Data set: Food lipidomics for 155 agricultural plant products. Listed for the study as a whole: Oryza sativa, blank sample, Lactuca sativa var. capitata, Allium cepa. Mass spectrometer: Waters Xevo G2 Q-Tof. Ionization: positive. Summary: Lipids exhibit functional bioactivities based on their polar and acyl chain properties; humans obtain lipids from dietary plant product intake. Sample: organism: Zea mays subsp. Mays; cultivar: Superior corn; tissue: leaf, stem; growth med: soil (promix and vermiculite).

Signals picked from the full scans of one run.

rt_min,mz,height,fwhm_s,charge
9.98,119.0912,7.3e2,7,-
9.98,838.8154,5.5e2,3,-
9.99,794.7199,1.4e3,3,-
9.99,892.8128,8.4e2,9,-
9.99,717.5169,5.1e2,2,-
9.99,1021.8642,1.5e3,2,-
9.99,769.7325,7.1e2,2,-
9.99,876.7923,7.0e2,3,1
9.99,783.7206,5.9e2,5,-
9.99,167.0312,5.0e2,4,-
9.99,754.6943,4.9e2,2,-
9.99,229.1977,4.7e2,2,-
9.99,190.9576,1.9e3,7,-
9.99,427.3840,1.9e3,3,-
9.99,1047.9147,1.8e3,4,-
9.99,850.7782,1.5e3,6,1
9.99,958.8703,8.4e2,6,-
9.99,1050.9199,5.4e2,2,-
10.00,808.7384,1.4e3,10,-
10.00,766.6813,6.4e2,2,-
10.00,485.4355,6.3e2,2,-
10.00,1033.8863,5.2e2,3,-
10.00,371.3205,1.0e3,6,-
10.00,1009.9056,9.8e2,2,-
10.01,908.8358,1.2e3,1,-
10.01,715.5085,7.9e2,7,-
10.01,866.8116,7.6e2,2,-
10.01,712.4882,7.0e2,2,1
10.01,519.2975,1.3e3,5,-
10.01,956.8818,1.0e3,3,-
10.01,692.5178,9.4e2,1,-
10.01,518.2963,7.0e2,5,-
10.01,135.1027,6.8e2,5,-
10.01,164.9559,6.1e2,3,-
10.02,824.7646,1.9e3,8,-
10.02,848.7645,1.4e3,11,-
10.02,850.7690,1.0e3,2,-
10.02,237.1687,9.6e2,2,-
10.02,852.7947,8.5e2,6,-
10.02,117.0906,5.2e2,9,-
10.02,279.1614,1.8e3,6,-
10.02,1033.9171,1.3e3,2,-
10.02,1032.9059,1.2e3,5,-
10.02,918.8468,1.1e3,7,-
10.02,820.7343,9.1e2,2,-
10.02,809.7425,8.9e2,3,-
10.02,715.5194,6.4e2,3,-
10.02,862.7590,6.1e2,4,-
10.03,811.7444,8.8e2,3,-
10.03,834.7346,7.5e2,3,-
10.03,783.7133,7.4e2,1,-
10.03,863.7733,7.1e2,3,-
10.03,956.8394,1.5e3,2,-
10.03,420.3163,1.4e3,4,-
10.03,834.7715,1.2e3,3,-
10.03,190.9511,1.1e3,4,-
10.03,782.7272,1.1e3,2,-
10.03,195.1270,8.7e2,1,-
10.03,866.8220,5.4e2,2,-
10.03,865.7951,5.2e2,7,-
10.03,338.3376,1.2e3,1,-
10.03,1023.8886,1.1e3,3,-
10.03,712.4714,9.1e2,1,-
10.03,139.0477,9.0e2,3,-
10.03,716.5244,7.5e2,6,-
10.03,795.7194,7.0e2,4,-
10.04,822.7533,1.9e3,11,-
10.04,766.7346,1.5e3,7,-
10.04,690.5035,1.4e3,10,-
10.04,794.7343,1.1e3,8,-
10.04,1048.9076,8.9e2,6,-
10.04,876.8092,5.0e2,3,-
10.04,881.8282,1.8e3,6,-
10.04,796.7371,1.6e3,6,-
10.04,1061.9006,1.3e3,2,-
10.04,837.7634,9.0e2,4,-
10.04,1111.7490,6.6e2,5,-
10.04,1109.7571,5.9e2,4,-
10.04,858.8233,5.9e2,3,-
10.04,167.0347,5.9e2,8,-
10.04,891.8102,4.9e2,5,-
10.05,1061.8881,1.3e3,8,-
10.05,911.8137,7.9e2,3,-
10.05,766.6669,6.2e2,6,-
10.05,712.4972,6.1e2,5,-
10.05,1051.9252,5.0e2,2,-
10.06,838.7845,9.6e2,6,-
10.06,768.7179,9.6e2,6,-
10.06,877.7958,5.7e2,8,-
10.06,844.7868,5.5e2,4,-
10.07,923.8295,7.9e2,5,-
10.07,193.1416,7.5e2,5,-
10.07,1000.6611,7.1e2,7,-
10.09,997.6914,2.2e3,6,1
10.09,850.7860,1.6e3,5,-
10.09,241.1998,1.3e3,5,-
10.09,823.7631,1.1e3,7,-
10.09,767.7630,8.3e2,7,-
10.09,428.3854,8.1e2,6,-
10.09,792.7269,5.3e2,5,-
10.11,1062.8979,9.1e2,10,1
10.11,267.1457,7.5e2,5,-
10.11,929.7548,6.3e2,6,-
10.11,949.8122,1.2e3,5,-
10.11,119.0885,6.7e2,8,-
10.11,428.3778,6.5e2,8,-
10.11,384.3467,5.8e2,8,-
10.11,795.7022,5.2e2,6,-
10.13,420.3220,1.2e3,6,-
10.13,881.8440,1.2e3,6,-
10.13,338.3341,1.1e3,5,-
10.13,716.5187,1.0e3,8,-
10.13,881.8101,7.4e2,6,-
10.13,913.7920,5.2e2,4,-
10.13,226.1812,4.7e2,5,-
10.13,111.0925,4.6e2,15,-
10.14,241.2031,1.8e3,38,2
10.14,810.7375,1.6e3,5,-
10.14,767.7434,5.8e2,4,-
10.14,477.3656,5.0e2,6,-
10.15,836.7753,1.3e3,5,-
10.15,1047.8960,1.3e3,4,-
10.15,1062.8612,5.4e2,7,-
10.15,621.6578,5.3e2,4,-
10.16,193.1458,1.3e3,3,-
10.16,811.7589,8.2e2,10,-
10.16,156.1140,6.7e2,3,-
10.16,796.7642,5.2e2,4,-
10.16,862.7857,8.7e2,4,-
10.16,894.8404,6.0e2,6,-
10.16,806.7328,4.9e2,3,-
10.17,690.5091,1.9e3,3,-
10.17,399.3449,1.8e3,1,1
10.17,983.8821,1.7e3,6,-
10.17,1023.8934,7.9e2,2,-
10.17,413.2667,7.2e2,2,-
10.17,767.6542,6.5e2,2,-
10.17,847.7815,6.4e2,1,-
10.17,613.5645,5.7e2,1,-
10.17,866.8316,4.7e2,8,-
10.17,690.5004,1.8e3,9,-
10.17,794.7229,1.2e3,4,-
10.17,167.0361,5.5e2,2,-
10.17,369.3561,5.5e2,3,-
10.17,164.9607,4.8e2,2,-
10.17,808.7476,1.6e3,2,-
10.17,782.7257,1.3e3,10,1
10.17,796.7264,1.2e3,3,-
10.17,267.1503,7.5e2,4,-
10.17,864.8117,7.2e2,3,-
10.17,944.8567,6.5e2,5,-
10.17,715.5002,6.2e2,3,-
10.18,808.7278,1.2e3,5,-
10.18,851.7987,1.0e3,5,-
10.18,1046.9025,9.7e2,3,1
10.18,371.3223,9.3e2,3,-
10.18,695.4626,6.5e2,9,-
10.18,825.7711,8.1e2,3,-
10.18,880.8157,7.3e2,2,1
10.18,863.7875,6.2e2,3,-
10.18,679.7095,5.8e2,5,-
10.18,312.3626,5.1e2,10,-
10.19,714.5065,1.3e3,3,-
10.19,839.8044,7.0e2,4,-
10.19,810.7536,1.7e3,5,-
10.19,837.7615,1.2e3,2,-
10.19,794.7072,8.7e2,2,-
10.19,865.8057,8.4e2,3,-
10.19,891.8065,5.4e2,3,-
10.19,768.6969,4.9e2,2,1
10.20,1021.9040,1.4e3,2,-
10.20,114.0881,1.2e3,2,-
10.20,823.7520,9.4e2,4,-
10.20,193.1433,8.7e2,12,-
10.20,878.8200,8.4e2,2,-
10.20,982.8962,7.2e2,3,-
10.20,217.1026,6.4e2,2,-
10.20,691.5253,5.0e2,2,-
10.20,519.2927,1.5e3,7,-
10.20,794.7229,1.3e3,3,-
10.20,477.3728,1.1e3,1,-
10.20,195.1232,8.4e2,4,-
10.20,866.7957,7.4e2,4,-
10.20,792.7152,5.5e2,2,-
10.21,894.8446,1.2e3,3,-
10.21,820.7441,1.0e3,4,-
10.21,852.7770,9.6e2,2,-
10.21,780.6956,8.5e2,6,-
10.21,873.7663,5.6e2,2,-
10.21,921.8448,5.2e2,3,-
10.21,518.2977,4.8e2,3,-
10.21,824.7700,1.8e3,3,-
10.21,933.8647,1.6e3,3,-
10.21,850.7812,1.4e3,15,-
10.21,536.4392,7.8e2,2,-
10.21,766.6842,7.5e2,7,-
10.21,715.5071,6.9e2,8,-
10.21,797.7287,6.8e2,5,-
10.21,427.3780,2.0e3,13,1
10.21,188.9581,2.0e3,33,-
10.21,908.7959,7.9e2,2,-
10.21,878.8121,6.6e2,5,-
10.21,920.8589,6.5e2,2,-
10.21,1047.8722,6.1e2,2,-
10.22,824.7817,1.4e3,3,-
10.22,895.8502,8.2e2,7,-
10.22,876.8013,8.1e2,4,-
10.22,371.3135,9.6e2,3,-
10.22,809.7398,8.4e2,6,-
10.22,970.8711,7.3e2,5,-
10.22,839.7817,7.2e2,6,-
10.22,712.4994,5.2e2,3,-
10.23,251.1852,1.8e3,26,-
10.23,836.7661,1.2e3,5,-
10.23,413.2583,7.1e2,2,-
10.23,716.5208,6.7e2,3,-
10.23,267.1390,6.6e2,3,-
10.23,853.7989,5.2e2,4,-
10.23,267.1447,9.7e2,3,-
10.23,821.7423,8.6e2,4,-
10.23,102.0911,8.5e2,2,-
10.23,825.7447,7.5e2,4,-
10.23,393.2896,5.1e2,11,-
10.23,888.8231,5.1e2,2,-
10.23,130.0498,4.9e2,2,-
10.24,1021.8997,1.8e3,2,-
10.24,796.7378,1.5e3,6,-
10.24,338.3417,1.0e3,9,-
10.24,179.0696,8.2e2,6,-
10.24,696.6699,6.7e2,2,-
10.24,691.4817,6.1e2,3,-
10.24,783.7283,6.1e2,2,-
10.24,933.8610,2.1e3,7,1
10.24,171.1439,9.6e2,6,-
10.24,907.8294,9.4e2,2,-
10.24,851.7747,8.8e2,4,-
10.24,908.8633,7.4e2,2,-
10.24,691.4969,6.9e2,8,-
10.24,688.5132,6.0e2,4,-
10.25,822.7511,1.8e3,5,-
10.25,517.2947,1.5e3,8,1
10.25,171.1477,1.5e3,4,-
10.25,139.0501,6.4e2,4,-
10.25,862.7505,6.3e2,3,-
10.25,428.3893,5.5e2,3,-
10.26,427.3803,1.8e3,3,-
10.26,846.7829,1.3e3,4,-
10.26,847.8145,9.3e2,4,-
10.26,688.4910,8.7e2,5,-
10.26,695.4435,5.9e2,5,-
10.26,873.8316,5.6e2,9,-
10.26,520.2974,4.8e2,5,-
10.27,795.7319,7.0e2,5,-
10.27,877.7825,6.4e2,4,-
10.28,824.7694,1.4e3,6,-
10.28,849.7870,9.2e2,4,-
10.28,838.7771,8.6e2,8,-
10.28,808.7084,8.6e2,4,-
10.28,199.1717,5.0e2,4,-
10.29,861.8023,2.0e3,3,-
10.29,898.8373,1.3e3,4,-
10.29,1057.9812,1.0e3,2,-
10.29,865.7540,9.1e2,3,-
10.29,241.7072,6.8e2,12,-
10.30,894.8401,1.5e3,12,-
10.30,114.0927,9.9e2,7,-
10.30,848.7712,9.5e2,4,-
10.30,821.7236,7.3e2,4,-
10.30,874.7824,5.9e2,5,-
10.30,853.7834,5.0e2,8,-
10.31,872.8035,1.1e3,5,-
10.31,715.5266,8.2e2,6,-
10.31,809.7505,5.1e2,4,-
10.31,117.0929,4.7e2,6,-
10.31,863.7639,2.0e3,8,-
10.31,690.5138,1.3e3,7,-
10.31,880.7454,9.8e2,4,-
10.31,1056.9875,9.6e2,9,-
10.31,959.8782,9.1e2,7,-
10.31,898.8496,7.7e2,3,-
10.32,950.6731,1.9e3,6,-
10.32,279.1606,1.1e3,4,-
10.32,865.7952,6.8e2,4,-
10.32,716.5170,6.1e2,6,-
10.32,879.7547,5.6e2,3,-
10.32,384.3383,5.3e2,7,-
10.33,872.8236,9.4e2,5,-
10.34,900.8178,1.7e3,4,-
10.34,1057.9797,8.9e2,4,1
10.34,754.7442,5.5e2,6,-
10.34,892.8181,5.2e2,3,-
10.34,781.7176,4.7e2,5,-
10.35,517.2929,1.2e3,6,-
10.35,794.7174,1.0e3,7,-
10.35,902.8236,7.7e2,4,-
10.35,713.4843,6.0e2,5,-
10.35,898.8082,6.0e2,10,-
10.36,267.1450,7.6e2,4,-
10.36,852.7964,6.0e2,4,-
10.36,865.7802,6.0e2,6,-
10.36,862.8006,5.8e2,4,-
10.38,866.8358,5.7e2,7,-
10.38,226.1802,5.6e2,4,-
10.38,851.8029,5.1e2,3,-
10.39,820.7308,1.3e3,3,-
10.39,860.8354,9.5e2,2,-
10.39,837.7684,8.1e2,6,-
10.39,922.8749,7.2e2,5,-
10.39,1008.8938,5.6e2,6,-
10.39,309.2247,5.1e2,3,-
10.39,810.7501,1.5e3,5,-
10.39,151.0964,1.1e3,7,-
10.39,864.8075,9.6e2,5,-
10.39,518.2962,7.6e2,4,-
10.39,691.5089,6.3e2,6,-
10.39,237.1650,5.4e2,3,-
10.39,688.4934,1.4e3,2,-
10.39,836.7876,1.1e3,4,-
10.39,839.7983,8.6e2,2,-
10.39,794.7293,6.6e2,3,-
10.39,806.7062,6.1e2,7,-
10.39,795.7162,6.1e2,10,-
10.39,537.4335,4.9e2,4,-
10.40,825.7682,7.4e2,2,-
10.40,293.1811,5.3e2,3,-
10.40,171.1317,4.6e2,2,-
10.40,809.7448,8.8e2,3,-
10.40,959.8605,8.1e2,2,-
10.40,781.6952,7.9e2,2,-
10.40,695.4715,6.3e2,7,-
10.40,934.8815,5.6e2,2,-
10.40,877.7885,5.5e2,3,-
10.40,477.3674,5.4e2,2,-
10.40,207.1653,5.2e2,1,-
10.41,195.1252,8.2e2,5,-
10.41,848.7501,7.0e2,3,-
10.41,876.7964,6.0e2,3,-
10.41,135.1013,5.9e2,3,-
10.41,797.7252,5.2e2,2,-
10.41,796.7404,1.7e3,4,-
10.41,836.7497,1.5e3,2,-
10.41,876.8089,7.5e2,8,-
10.41,959.8968,7.1e2,2,-
10.41,879.8109,5.2e2,5,1
10.42,920.8635,2.0e3,11,1
10.42,279.1580,1.8e3,11,-
10.42,808.7455,1.4e3,4,-
10.42,134.1172,5.1e2,2,-
10.42,235.1848,4.8e2,2,-
10.42,864.7637,4.6e2,2,-
10.42,908.8654,1.4e3,2,-
10.42,103.1120,1.3e3,21,-
10.42,129.1006,1.3e3,3,-
10.42,838.7841,1.2e3,5,-
10.42,517.2885,1.1e3,2,-
10.42,782.7233,1.1e3,4,-
10.42,862.7846,5.4e2,4,-
10.42,217.1063,4.9e2,6,-
10.43,823.7541,1.4e3,5,-
10.43,824.7613,1.2e3,7,-
10.43,848.7673,9.2e2,4,-
10.43,780.7165,7.1e2,7,-
10.43,820.7386,7.1e2,2,-
10.43,907.8465,5.6e2,2,-
10.43,878.8221,4.7e2,2,-
10.43,920.8479,1.6e3,2,-
10.43,848.7865,8.5e2,6,-
10.43,413.2546,7.4e2,2,-
10.43,1076.9696,6.6e2,3,-
10.43,182.1867,6.2e2,3,-
10.43,900.8036,6.1e2,3,-
10.43,393.2848,4.9e2,1,-
10.43,338.3357,1.3e3,2,-
10.43,866.8110,6.9e2,2,-
10.43,922.8788,6.5e2,1,-
10.43,863.7747,6.3e2,3,-
10.44,690.5056,1.9e3,10,-
10.44,810.7645,1.1e3,3,-
10.44,119.0891,7.0e2,9,-
10.44,1037.9367,6.3e2,2,-
10.44,399.3454,1.7e3,7,-
10.44,517.3005,1.4e3,4,-
10.44,849.7632,8.7e2,1,-
10.44,839.7880,8.7e2,3,-
10.44,267.1451,7.4e2,2,-
10.44,795.7457,7.1e2,3,-
10.44,167.0340,6.8e2,9,-
10.45,822.7395,1.6e3,3,-
10.45,959.8796,1.3e3,4,-
10.45,850.7997,1.1e3,2,-
10.45,807.7255,5.0e2,3,-
10.45,688.4761,5.0e2,1,-
10.45,909.8563,1.0e3,3,-
10.45,1148.8658,9.5e2,1,-
10.45,920.8912,9.4e2,3,-
10.45,1076.9500,8.6e2,5,-
10.46,420.3219,1.3e3,2,-
10.46,393.2903,5.1e2,5,-
10.46,1125.7759,4.8e2,2,-
10.46,1061.9584,4.7e2,2,-
